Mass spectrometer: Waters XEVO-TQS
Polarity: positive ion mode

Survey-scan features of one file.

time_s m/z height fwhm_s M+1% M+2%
437 678.297 1.3e8 8 - -
437 678.233 1.3e8 8 - -
437 678.617 1.3e8 8 - -
437 570.102 1.3e8 10 - -
437 570.422 1.3e8 12 - -
437 252.212 1.3e8 10 - -
437 252.147 1.3e8 10 - -
437 252.083 1.3e8 10 - -
437 252.019 1.3e8 10 - -
437 251.955 1.3e8 12 - -
437 251.891 1.3e8 12 - -
437 251.827 1.3e8 10 - -
437 251.763 1.3e8 10 - -
437 589.949 1.3e8 8 - -
437 634.955 1.3e8 6 - -
437 251.699 1.3e8 10 - -
437 590.781 1.3e8 8 - -
437 252.276 1.3e8 10 - -
437 570.550 1.3e8 10 - -
437 722.406 1.3e8 8 - -
437 251.635 1.3e8 10 - -
437 251.571 1.3e8 10 - -
437 722.342 1.3e8 8 - -
437 722.278 1.2e8 8 - -
437 722.534 1.2e8 8 - -
437 722.150 1.2e8 8 - -
437 251.507 1.2e8 10 - -
437 722.086 1.2e8 8 - -
437 252.340 1.1e8 10 - -
437 253.812 9.9e7 10 - -
437 254.068 9.8e7 10 - -
437 253.940 9.5e7 10 - -
437 254.004 9.4e7 10 - -
437 254.132 9.2e7 10 - -
437 253.748 9.2e7 10 - -
437 253.876 8.9e7 10 - -
437 253.620 8.6e7 10 - -
439 590.141 1.3e8 8 - -
439 590.205 1.3e8 8 - -
439 590.269 1.3e8 10 - -
